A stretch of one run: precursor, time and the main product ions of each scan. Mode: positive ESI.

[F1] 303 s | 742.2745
742.272 100
522.173 10
267.104 9
355.149 9
610.226 9
468.205 8
684.262 8
538.212 8
565.227 7
537.128 7
683.261 7
517.206 6
611.222 6
566.244 6

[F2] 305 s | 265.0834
265.081 100
134.059 76
155.087 37
98.065 22
134.099 21
169.089 19
176.986 18
257.064 18
99.081 17
159.063 17
218.070 16
229.078 16
123.071 15
237.009 14

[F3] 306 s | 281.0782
281.081 100
81.071 19
143.086 10
139.076 9
196.935 9
237.086 9
258.126 9
228.059 9
175.145 8
194.006 8
264.929 8
253.068 7
263.131 7
229.088 7

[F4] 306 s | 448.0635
194.009 100
281.077 33
195.011 26
448.065 19
165.977 11
196.005 9
282.083 6
167.972 3
255.064 3
88.076 3
243.097 3
328.062 3
253.045 3
197.007 2

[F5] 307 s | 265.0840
265.085 100
134.062 17
209.078 16
81.070 15
120.979 14
221.008 14
241.068 13
97.067 13
177.061 12
135.119 12
192.062 11
200.108 11
112.983 11
229.113 11

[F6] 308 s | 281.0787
281.080 100
162.979 7
125.027 6
266.082 6
279.147 6
247.960 5
137.060 5
149.016 5
160.083 5
141.093 5
173.101 4
265.216 4
82.943 4
137.134 4

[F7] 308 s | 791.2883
791.292 100
621.157 17
441.114 16
355.153 8
411.061 6
407.243 6
397.080 5
82.075 5
440.105 5
237.071 4
185.024 4
393.024 4
442.114 4
229.081 4

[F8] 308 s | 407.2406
407.238 100
251.070 22
95.085 18
405.200 17
260.103 15
405.126 15
257.063 12
155.014 11
245.079 10
244.105 10
372.132 10
312.136 10
356.935 9
245.123 9

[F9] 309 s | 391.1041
391.105 100
349.139 21
333.061 20
343.042 16
361.054 15
389.121 14
362.058 11
334.070 8
318.038 8
359.082 7
376.083 7
167.041 6
229.090 6
115.068 6

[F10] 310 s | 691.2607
691.260 100
641.222 16
527.188 11
645.214 10
525.173 9
498.177 8
499.186 8
351.249 8
555.186 8
568.196 8
513.181 8
556.198 7
497.176 7
485.176 7

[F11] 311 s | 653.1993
425.121 100
395.074 33
426.123 29
410.097 13
396.075 7
427.129 4
411.099 2
401.072 2
397.080 2
536.150 2
409.087 1
416.092 1
440.123 1
443.123 1

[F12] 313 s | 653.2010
425.122 100
426.125 26
395.074 21
410.099 7
396.077 5
536.151 4
427.124 4
431.115 3
401.065 2
536.651 2
440.122 2
411.100 2
397.086 2
416.099 1

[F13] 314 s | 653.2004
425.122 100
395.073 32
426.124 31
410.098 12
396.078 7
427.130 3
401.071 3
411.101 2
416.100 2
440.124 2
536.652 1
536.158 1
428.129 1

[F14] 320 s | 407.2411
407.240 100
405.231 6
207.103 6
141.025 5
294.118 5
303.055 5
271.085 5
405.114 5
225.072 5
354.141 5
394.125 5
118.073 4
229.083 4
317.178 4

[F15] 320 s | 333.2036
333.203 100
331.190 68
163.036 24
153.126 10
309.073 7
107.082 5
136.122 5
199.038 4
229.092 4
213.053 3
93.075 3
317.101 3
255.086 3
331.116 3

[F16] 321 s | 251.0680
251.068 100
202.055 9
203.108 9
121.029 9
177.128 8
195.066 8
98.977 8
135.069 8
186.934 8
151.109 7
186.068 7
229.094 7
109.099 6
214.059 6

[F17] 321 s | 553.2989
553.299 100
551.282 37
327.160 3
483.221 2
331.088 2
551.168 2
535.284 2
484.224 2
423.751 2
485.185 1
443.228 1
229.092 1
185.043 1
415.194 1

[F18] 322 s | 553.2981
553.300 100
551.285 39
327.161 3
345.064 2
483.225 2
374.166 2
390.231 2
185.042 2
440.688 2
332.189 2
327.107 1
229.093 1
345.115 1
550.309 1

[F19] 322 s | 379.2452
379.246 100
313.143 81
257.080 25
241.088 24
211.074 23
231.047 18
271.098 15
203.027 15
313.099 15
149.134 15
243.087 14
229.052 13
272.067 13
315.104 13

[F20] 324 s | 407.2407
407.240 100
405.116 29
303.083 8
309.170 7
320.986 7
405.227 6
143.086 6
357.065 6
375.071 6
394.131 6
140.931 6
387.117 6
279.075 5
294.092 5

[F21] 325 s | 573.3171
345.236 100
349.143 77
243.173 58
125.057 25
346.245 24
81.031 21
244.176 19
350.145 15
145.050 13
251.064 11
123.043 11
555.198 11
127.063 10
339.029 10

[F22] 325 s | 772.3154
659.270 100
469.154 67
657.255 59
660.276 54
661.272 46
630.229 44
455.134 32
470.156 29
658.267 28
497.181 26
485.193 21
543.177 21
483.157 20
662.262 19

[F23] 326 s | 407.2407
407.241 100
229.081 31
131.001 22
405.117 19
347.072 17
405.217 16
333.100 14
405.150 12
358.066 11
82.027 11
374.086 11
385.127 10
198.056 9
318.066 9

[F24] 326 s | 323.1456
323.147 100
281.080 27
297.113 7
299.085 6
241.052 6
271.098 5
282.068 5
175.040 4
239.069 3
305.995 3
155.081 3
203.110 3
133.099 3
152.030 3

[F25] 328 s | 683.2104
455.130 100
425.083 33
456.133 25
440.108 17
441.109 6
426.089 5
457.133 5
473.147 2
355.153 2
442.116 2
353.153 2
427.084 2
329.061 2
353.061 2

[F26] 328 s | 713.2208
455.133 100
456.137 35
425.087 26
440.109 23
426.091 10
455.075 6
371.106 5
457.134 5
473.139 3
441.114 3
710.361 3
672.422 3
485.176 3
556.165 2

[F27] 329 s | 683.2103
455.136 100
355.149 39
425.093 29
456.138 28
349.160 13
457.140 13
440.118 11
259.101 9
345.242 8
471.153 8
413.141 8
409.112 8
533.238 8
570.201 7

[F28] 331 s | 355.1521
355.156 100
163.038 15
135.116 14
349.064 9
298.079 7
164.045 7
81.071 7
267.035 7
107.088 6
152.081 6
145.099 6
185.018 6
280.104 5
309.070 5

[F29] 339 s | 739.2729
395.110 100
367.153 44
365.064 28
396.116 24
323.148 18
380.085 13
368.159 9
215.031 8
366.065 6
397.118 6
324.151 3
214.024 3
381.090 3
413.117 2

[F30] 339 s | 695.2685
323.147 100
395.111 66
324.151 16
365.064 16
396.116 12
380.085 7
366.065 4
397.115 2
381.089 2
254.157 2
441.116 2
355.150 2
413.121 2
215.035 1

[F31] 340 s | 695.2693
323.148 100
395.113 61
324.153 21
365.065 20
396.115 19
380.086 9
355.154 8
367.235 6
678.465 5
185.164 5
272.162 5
254.148 5
366.069 4
437.197 4

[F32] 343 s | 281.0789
281.082 100
149.134 6
178.094 5
243.050 5
267.084 5
199.085 5
181.084 4
279.147 4
147.116 4
197.082 4
155.039 4
139.059 4
187.083 4
225.109 4

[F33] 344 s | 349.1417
349.144 100
229.087 15
119.049 9
237.100 9
347.176 9
163.130 9
124.993 9
239.053 9
175.039 8
299.289 8
99.046 8
203.000 7
163.147 7
193.084 7

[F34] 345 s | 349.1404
349.139 100
153.129 22
229.088 22
311.114 20
219.051 19
191.020 19
98.014 15
338.095 15
190.069 15
131.006 14
91.044 14
175.142 14
225.012 14
225.064 14

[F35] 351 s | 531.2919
531.293 100
367.243 17
368.251 6
259.095 3
366.081 1
119.084 1
271.077 1
229.092 1
373.143 1
301.986 1
231.104 1
299.100 1
209.087 1
367.192 1

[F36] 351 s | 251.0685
251.070 100
249.192 29
113.063 13
159.004 12
175.070 12
193.126 11
213.047 11
107.049 10
131.006 10
220.260 9
166.083 9
213.980 9
195.070 8
202.987 8

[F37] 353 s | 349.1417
349.146 100
347.252 10
347.219 8
338.088 8
121.106 7
325.098 7
213.149 7
159.000 6
317.140 6
274.220 6
123.118 6
216.025 6
107.084 6
139.113 5

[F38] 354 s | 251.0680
251.066 100
105.069 10
249.182 10
87.041 6
139.004 6
159.124 6
219.174 6
97.066 5
93.074 5
105.025 5
157.106 5
168.098 5
123.031 5
91.053 4

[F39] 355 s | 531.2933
531.294 100
367.246 26
368.253 5
187.035 3
529.267 2
528.270 2
303.194 2
259.097 2
234.108 1
414.690 1
419.079 1
140.840 1
496.775 1
121.027 1

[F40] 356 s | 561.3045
561.306 100
367.243 19
368.244 7
333.212 3
439.699 2
439.197 2
449.130 2
157.083 2
146.063 2
323.147 2
275.204 2
235.055 2
369.254 2
179.008 1

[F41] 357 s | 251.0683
251.071 100
195.065 38
235.038 17
160.037 16
223.095 16
123.123 15
163.031 14
144.993 14
233.080 14
235.133 12
117.995 12
226.956 12
233.156 11
115.955 9

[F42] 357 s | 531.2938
531.294 100
259.096 17
402.094 12
367.246 11
528.312 7
417.100 7
529.338 7
247.183 6
211.090 6
374.242 6
253.058 6
99.043 6
380.115 5
358.168 5

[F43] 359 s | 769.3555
437.193 100
438.198 33
355.154 20
356.158 5
439.202 5
119.086 2
434.690 2
185.022 1
434.174 1

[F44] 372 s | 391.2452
391.243 100
389.122 36
359.077 26
389.235 16
341.059 8
331.081 6
374.106 5
349.142 5
344.053 4
270.053 4
212.034 4
198.816 3
313.068 3
329.075 3

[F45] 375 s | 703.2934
703.299 100
700.360 24
497.181 24
371.116 22
657.253 17
658.267 13
659.263 13
389.128 12
483.164 11
498.183 11
699.359 9
685.292 8
485.176 8
482.152 6

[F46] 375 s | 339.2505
339.250 100
337.138 35
185.021 5
203.025 4
257.077 3
315.101 3
164.071 3
337.076 2
274.123 2
317.097 2
127.112 2
129.067 2
171.118 2
267.151 2

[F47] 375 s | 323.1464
323.148 100
281.078 14
282.085 3
299.089 3
185.058 3
291.111 2
321.209 2
213.051 2
239.070 2
297.109 2
227.073 2
270.902 2
245.116 2
289.248 2

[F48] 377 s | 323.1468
323.147 100
281.079 21
299.082 4
282.076 4
271.095 3
297.116 3
107.085 3
213.055 3
241.044 3
221.081 2
321.204 2
221.038 2
172.950 2
285.114 2

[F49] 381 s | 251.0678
251.069 100
121.100 15
249.124 15
165.124 14
82.072 13
136.063 12
209.083 11
107.068 10
91.085 9
161.129 8
159.030 8
200.009 8
219.092 8
95.084 7

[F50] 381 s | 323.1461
323.145 100
281.080 19
282.073 4
321.170 3
185.071 2
255.067 2
168.056 2
249.128 2
321.151 2
285.106 2
302.080 2
241.083 2
283.096 2
287.130 2

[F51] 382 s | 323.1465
323.148 100
281.080 19
230.088 5
299.089 4
282.078 4
297.112 3
135.115 3
259.101 3
243.067 2
182.068 2
211.078 2
79.031 2
123.043 2
271.097 2

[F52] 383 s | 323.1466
323.148 100
281.081 29
239.069 8
241.052 7
282.084 5
299.091 5
321.235 5
283.083 4
177.053 4
271.098 4
263.066 3
245.216 3
215.185 3
265.074 3

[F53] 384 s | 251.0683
251.068 100
249.182 21
233.935 15
157.092 12
209.049 12
175.111 11
186.043 11
248.135 10
193.989 9
159.076 8
184.928 8
249.065 8
209.021 7
234.127 6

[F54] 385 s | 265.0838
265.086 100
159.033 18
131.001 17
184.080 15
205.080 13
165.061 12
99.085 12
141.021 11
252.111 11
161.135 11
158.979 10
144.080 9
247.245 9
103.047 9

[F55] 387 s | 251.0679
195.064 100
171.035 50
133.098 38
193.050 37
168.935 35
191.183 32
163.152 31
200.063 31
151.076 30
235.174 30
137.059 26
182.104 24
150.068 23
219.176 23

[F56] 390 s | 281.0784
133.063 100
113.059 51
257.999 36
248.083 35
261.069 34
147.111 33
152.058 30
168.037 30
216.996 29
189.993 27
279.186 25
83.087 22
109.092 22
178.124 21

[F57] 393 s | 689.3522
689.351 100
465.212 24
367.166 6
281.169 6
467.216 6
387.149 5
247.123 5
486.164 4
317.174 4
163.146 4
377.131 4
466.220 4
338.165 4
437.191 3

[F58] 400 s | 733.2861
401.123 100
419.134 57
135.117 20
402.125 19
389.087 18
371.076 18
241.071 13
93.071 10
165.055 9
420.137 8
107.087 8
404.108 7
377.141 6
731.429 6

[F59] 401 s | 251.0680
251.069 100
191.105 11
213.100 8
228.097 7
81.069 7
195.068 7
94.075 7
155.082 7
193.039 6
242.189 6
144.090 6
208.073 6
224.064 5
135.118 5

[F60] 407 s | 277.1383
277.139 100
156.036 58
131.001 39
149.012 23
147.032 13
97.029 7
93.071 7
112.991 7
167.022 6
95.085 5
191.021 5
98.975 5
203.025 4
121.102 4

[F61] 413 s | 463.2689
177.055 100
195.067 48
251.200 30
145.028 18
95.085 12
178.057 9
252.204 7
215.182 6
461.284 5
233.189 5
149.060 5
117.033 4
133.097 4
169.125 4

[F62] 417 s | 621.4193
621.420 100
391.682 2
395.123 2
618.256 1
619.371 1
181.125 1
401.111 1
163.152 1
259.096 1
313.238 1
391.169 1
405.181 1
457.163 1
305.130 1

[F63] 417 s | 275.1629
275.163 100
266.073 7
161.040 7
154.942 6
156.035 5
273.080 4
233.125 3
208.059 3
217.038 3
172.949 3
227.019 3
95.094 3
257.064 3
189.046 3

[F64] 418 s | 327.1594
327.161 100
271.095 36
297.112 36
239.069 34
285.114 25
241.049 17
255.066 13
253.086 10
213.053 8
211.076 8
241.084 7
182.069 7
183.081 6
198.068 6

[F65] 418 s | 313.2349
313.235 100
229.085 6
163.037 5
153.130 4
173.133 3
222.059 2
226.780 2
159.073 2
111.042 2
180.112 2
187.112 2
273.078 2
213.162 2
250.229 2

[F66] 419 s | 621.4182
621.420 100
565.236 11
619.378 8
283.019 6
229.084 6
610.252 5
618.367 5
307.154 4
478.702 4
315.191 4
566.244 4
464.214 4
478.194 4
277.145 4

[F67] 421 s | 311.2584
311.260 100
97.098 7
125.133 5
98.107 5
97.067 5
95.087 5
243.135 5
277.076 4
248.033 4
223.008 4
278.120 4
83.085 3
305.033 3
165.069 3

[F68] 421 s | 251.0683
251.067 100
95.086 11
195.064 11
97.027 10
207.121 8
177.049 7
134.041 7
181.123 7
205.101 7
129.002 6
237.092 6
98.101 6
179.061 6
193.094 5

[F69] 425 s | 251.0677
251.066 100
195.063 13
207.148 10
193.129 8
147.119 7
217.194 7
209.074 7
196.066 6
209.056 5
195.128 5
249.187 5
121.047 3

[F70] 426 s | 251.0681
251.068 100
249.185 35
133.065 9
103.073 8
222.018 7
83.085 7
95.088 6
127.007 6
99.028 6
106.066 6
184.087 6
207.146 6
231.009 6
211.161 6

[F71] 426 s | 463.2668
463.269 100
185.038 26
123.041 15
89.059 13
262.245 12
461.311 12
461.182 11
248.068 9
359.665 8
183.063 8
423.035 8
292.103 8
173.116 8
229.080 8

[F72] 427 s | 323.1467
323.147 100
281.079 24
241.052 6
109.099 5
183.081 5
299.093 5
211.080 4
271.093 4
282.085 4
255.063 4
285.053 4
205.056 4
191.141 4
313.130 3

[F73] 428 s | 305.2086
305.209 100
303.197 27
290.094 7
151.099 6
171.012 5
137.093 4
139.023 4
277.025 4
215.000 4
161.058 4
215.084 4
285.056 4
184.049 4
273.008 4

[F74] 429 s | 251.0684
251.071 100
207.136 13
133.061 11
239.088 10
107.085 9
187.143 8
83.050 8
161.100 8
244.999 8
195.075 7
160.923 7
158.994 6

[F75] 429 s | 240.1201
98.974 100
158.996 50
189.053 38
240.124 36
93.068 34
210.112 33
177.006 27
201.057 25
110.975 24
134.996 24
95.084 22
128.984 20
129.071 20
109.103 19

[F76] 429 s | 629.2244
569.206 100
541.213 58
629.221 54
403.196 31
627.350 28
570.216 25
597.201 25
481.159 24
571.198 24
626.259 22
171.119 22
512.277 19
119.084 18
147.088 18

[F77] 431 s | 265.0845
121.103 100
205.198 99
265.086 54
81.069 19
119.087 15
195.052 13
219.056 13
200.058 12
93.080 12
162.138 12
247.224 11
246.054 11
123.119 11
160.131 10

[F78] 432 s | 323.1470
323.147 100
281.081 26
305.272 6
299.085 5
297.113 5
285.183 4
171.043 4
171.120 3
260.121 3
146.025 3
123.097 3
285.113 3
290.094 3
300.099 3

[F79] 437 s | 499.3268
184.073 100
496.340 78
499.326 44
104.107 38
497.345 34
313.270 33
124.998 15
229.090 13
83.085 12
337.272 11
478.329 9
481.385 9
86.098 8
497.129 8

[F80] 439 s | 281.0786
281.077 100
240.097 15
222.026 13
195.051 12
161.133 11
241.163 11
235.064 10
272.067 10
139.027 10
190.967 9
104.105 9
81.068 8
189.083 8
86.095 8

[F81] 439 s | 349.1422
349.146 100
195.117 12
157.094 9
347.175 9
327.159 7
280.075 7
257.061 6
306.110 6
279.706 6
281.048 6
140.989 6
342.121 6
347.269 6
203.083 6

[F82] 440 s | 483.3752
483.375 100
149.036 39
339.380 24
480.436 14
340.383 13
335.346 12
313.355 9
462.420 7
481.436 7
336.351 4
308.381 4
81.091 3
335.319 3
123.149 3

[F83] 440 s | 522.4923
184.122 100
522.493 20
265.154 7
339.376 7
125.033 6
340.377 4
281.152 4
210.142 3
185.126 3
186.128 2
504.477 2
335.347 2
88.062 2
266.150 2

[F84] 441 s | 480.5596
149.075 100
251.201 79
480.560 48
462.537 32
81.112 25
269.218 20
357.427 18
93.117 17
107.143 14
229.204 12
252.205 8
463.537 8
223.167 7
105.126 7

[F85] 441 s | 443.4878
183.136 100
99.036 15
155.093 13
389.413 7
440.970 6
211.203 6
403.450 6
441.442 6
173.216 5
356.755 5
95.134 5
276.117 5
208.140 5
283.277 5

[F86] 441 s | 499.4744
499.474 100
317.346 35
471.437 20
183.065 20
201.089 18
335.363 17
497.601 13
165.048 12
137.003 11
184.173 10
219.107 9
497.495 9
496.603 8
123.105 8

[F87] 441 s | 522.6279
184.169 100
265.224 39
522.624 36
281.226 22
125.064 16
293.362 9
266.228 8
99.031 6
289.274 6
394.936 6
291.305 6
229.202 5
504.616 5
355.388 5

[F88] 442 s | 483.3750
483.376 100
149.036 36
335.344 18
336.350 7
95.110 5
229.145 4
339.379 4
357.336 4
340.381 3
223.096 3
99.009 3
81.092 3
480.433 2
135.150 2

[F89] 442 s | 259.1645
259.165 100
229.110 25
227.129 8
217.106 7
205.102 7
244.135 5
201.107 4
243.129 4
189.105 4
230.116 3
161.101 3
226.122 2
218.111 2
213.111 2

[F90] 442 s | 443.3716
183.089 100
261.293 32
155.051 27
109.094 14
383.287 12
441.228 11
366.313 10
443.366 9
334.209 9
372.201 8
234.121 7
267.105 7
352.791 7
232.175 7

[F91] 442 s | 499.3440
499.343 100
317.262 41
335.275 32
471.307 31
219.053 23
183.022 20
133.121 16
425.286 15
221.049 15
201.035 14
373.299 14
118.950 12
239.061 12
496.466 11

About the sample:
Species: Citrus sinensis
Instrument: maXis 4G
Preparation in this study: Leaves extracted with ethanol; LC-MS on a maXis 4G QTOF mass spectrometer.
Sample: extract: ethanol; material: leaf; method: maXis 4G LC-MS
Data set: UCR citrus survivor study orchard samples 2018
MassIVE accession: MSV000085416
